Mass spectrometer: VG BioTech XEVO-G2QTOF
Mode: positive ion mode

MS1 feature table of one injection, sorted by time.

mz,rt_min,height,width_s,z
381.171,11.81,2.7e2,5,-
275.126,11.81,2.4e2,8,-
225.167,11.82,3.2e2,15,-
233.077,11.82,2.8e2,11,-
761.420,11.82,1.9e2,11,-
638.399,11.82,1.8e2,7,-
429.241,11.82,1.7e2,14,-
181.989,11.82,1.5e2,22,-
186.980,11.82,1.2e2,32,-
973.518,11.82,1.2e2,13,-
615.503,11.84,2.0e2,10,-
202.180,11.84,1.3e2,7,-
333.152,11.88,3.0e2,10,-
790.450,11.88,2.9e2,9,-
789.502,11.88,2.5e2,9,-
236.145,11.88,2.3e2,19,-
795.571,11.88,1.5e2,10,-
191.959,11.88,1.4e2,15,-
797.521,11.90,4.0e2,8,-
766.506,11.90,2.7e2,11,-
845.599,11.90,2.7e2,8,-
242.281,11.90,2.6e2,6,-
112.087,11.90,2.4e2,28,-
681.328,11.90,2.4e2,8,-
608.296,11.90,2.4e2,10,-
226.184,11.90,2.0e2,9,-
149.024,11.90,1.9e2,8,-
441.258,11.90,1.5e2,10,-
721.356,11.92,1.9e2,6,-
189.960,11.92,1.8e2,13,-
809.409,11.94,4.4e2,8,-
1013.669,11.94,3.0e2,10,-
284.333,11.94,1.8e2,13,-
293.208,11.94,1.2e2,7,-
504.309,11.96,4.6e2,11,2
708.398,11.96,2.9e2,7,-
515.854,11.96,2.0e2,11,-
365.185,11.96,1.3e2,8,-
548.339,11.98,2.9e2,10,-
970.638,11.98,2.3e2,5,1
225.176,11.98,1.5e2,7,-
254.157,12.01,2.9e2,7,-
772.620,12.01,2.8e2,9,1
493.846,12.01,2.8e2,10,-
482.288,12.01,2.6e2,6,-
860.677,12.01,2.3e2,6,-
904.698,12.01,1.4e2,7,-
897.589,12.01,1.3e2,8,-
337.213,12.01,1.3e2,9,-
969.653,12.02,4.6e2,13,-
526.321,12.02,3.8e2,8,2
182.189,12.02,2.8e2,6,-
816.653,12.02,2.6e2,6,-
109.024,12.02,2.1e2,8,-
381.170,12.02,1.8e2,12,-
251.182,12.02,1.5e2,7,-
122.924,12.02,1.4e2,24,-
552.494,12.03,2.5e2,7,-
158.116,12.03,2.4e2,9,-
525.231,12.03,1.8e2,20,-
182.193,12.03,1.5e2,16,-
339.351,12.03,1.5e2,4,-
326.381,12.03,1.2e2,23,-
284.329,12.05,2.1e2,9,-
229.142,12.05,2.0e2,4,-
170.099,12.05,2.0e2,4,-
552.471,12.05,1.2e2,8,-
234.965,12.06,3.3e2,12,-
640.539,12.06,2.4e2,8,-
860.664,12.06,2.4e2,8,-
383.180,12.06,1.8e2,12,-
508.459,12.06,1.7e2,4,-
202.183,12.06,1.7e2,8,-
103.130,12.06,1.6e2,8,-
592.361,12.06,1.4e2,14,-
731.141,12.06,1.2e2,24,-
881.605,12.07,4.4e2,6,-
529.387,12.07,3.7e2,8,1
565.149,12.07,3.4e2,16,-
684.563,12.07,2.7e2,6,-
231.104,12.07,1.9e2,13,-
429.248,12.07,1.7e2,9,-
685.574,12.07,1.4e2,4,-
369.207,12.07,1.4e2,14,-
816.630,12.07,1.2e2,9,-
171.150,12.08,4.4e2,23,-
242.286,12.08,3.7e2,3,-
750.522,12.08,3.0e2,8,-
235.138,12.08,2.2e2,10,-
279.095,12.08,1.7e2,8,-
149.023,12.08,1.6e2,15,-
331.153,12.08,1.4e2,15,-
112.018,12.08,1.4e2,16,-
881.635,12.08,1.4e2,8,-
573.419,12.10,3.8e2,6,-
353.211,12.10,2.6e2,10,-
391.281,12.10,1.7e2,6,-
200.162,12.10,1.6e2,8,-
273.169,12.10,1.5e2,22,-
111.020,12.11,4.1e2,8,-
441.338,12.11,2.3e2,6,-
246.117,12.11,1.7e2,10,-
282.908,12.11,1.5e2,6,-
86.079,12.11,1.5e2,22,-
349.174,12.14,3.6e2,8,-
354.407,12.14,3.3e2,12,-
180.990,12.14,3.1e2,19,-
102.074,12.14,1.4e2,15,-
236.140,12.15,3.2e2,5,-
525.241,12.15,1.8e2,8,-
136.021,12.15,1.8e2,7,-
189.962,12.15,1.5e2,5,-
428.998,12.15,1.3e2,10,-
151.095,12.15,1.3e2,8,-
181.986,12.15,1.2e2,7,-
236.960,12.17,3.3e2,13,-
187.127,12.17,2.6e2,18,-
183.982,12.17,2.6e2,16,-
317.137,12.17,1.4e2,10,-
326.377,12.17,1.2e2,7,-
335.195,12.17,4.0e2,4,-
466.336,12.17,3.0e2,9,-
158.120,12.17,2.1e2,9,-
142.960,12.17,2.0e2,5,-
351.201,12.17,1.7e2,6,-
529.396,12.17,1.4e2,4,-
369.191,12.17,1.2e2,10,-
254.158,12.19,3.1e2,9,-
367.190,12.20,3.8e2,10,-
354.415,12.20,3.7e2,11,-
791.488,12.20,1.7e2,7,-
170.986,12.20,1.2e2,18,-
183.986,12.21,3.6e2,10,-
794.599,12.21,1.9e2,7,-
129.065,12.21,1.8e2,4,-
794.562,12.21,1.6e2,7,-
765.505,12.21,1.6e2,16,-
441.263,12.21,1.2e2,10,-
335.202,12.23,4.0e2,5,-
789.455,12.23,2.8e2,5,-
132.139,12.23,2.0e2,7,-
749.422,12.23,1.7e2,8,-
771.397,12.23,1.2e2,6,-
225.168,12.24,3.2e2,12,-
747.415,12.24,1.7e2,8,-
246.111,12.24,1.3e2,7,-
289.137,12.27,4.1e2,12,-
183.989,12.27,3.4e2,7,-
565.160,12.27,2.5e2,16,-
707.387,12.27,1.6e2,8,-
182.187,12.27,1.6e2,12,-
535.291,12.27,1.4e2,5,-
817.518,12.29,3.3e2,8,-
337.214,12.29,1.5e2,7,-
565.148,12.30,4.8e2,3,-
236.959,12.30,3.7e2,5,-
351.195,12.30,2.6e2,8,-
142.096,12.30,1.9e2,8,-
350.183,12.30,1.7e2,4,-
246.120,12.30,1.5e2,4,-
186.980,12.30,1.5e2,5,-
114.090,12.30,1.4e2,9,-
365.175,12.32,2.2e2,11,-
379.151,12.32,2.0e2,11,-
789.483,12.33,2.9e2,4,-
184.133,12.33,1.7e2,15,-
363.153,12.34,2.3e2,16,-
112.020,12.34,1.6e2,11,-
130.123,12.34,1.4e2,13,-
369.203,12.34,1.3e2,7,-
721.495,12.34,1.3e2,8,-
525.209,12.34,1.3e2,9,-
367.185,12.35,4.2e2,10,-
349.172,12.35,3.5e2,8,-
138.995,12.35,2.9e2,16,-
179.065,12.35,2.0e2,8,-
191.960,12.35,1.9e2,5,-
566.144,12.35,1.3e2,24,-
331.150,12.35,1.3e2,5,-
236.142,12.36,3.8e2,7,-
143.125,12.36,1.7e2,6,-
430.376,12.36,1.3e2,6,-
335.200,12.37,4.8e2,26,-
429.366,12.37,2.0e2,7,-
351.180,12.37,1.6e2,7,-
111.021,12.41,3.8e2,6,-
207.160,12.41,3.4e2,8,-
251.184,12.41,3.0e2,6,-
109.022,12.41,2.8e2,9,-
353.207,12.41,1.9e2,9,-
354.400,12.42,2.4e2,4,-
279.092,12.42,1.8e2,17,-
130.161,12.43,3.9e2,7,-
110.521,12.43,2.9e2,32,-
231.102,12.44,2.8e2,11,-
273.109,12.44,2.2e2,4,-
281.249,12.44,1.8e2,3,-
246.116,12.44,1.8e2,8,-
366.369,12.46,2.7e2,5,-
429.004,12.46,2.1e2,4,-
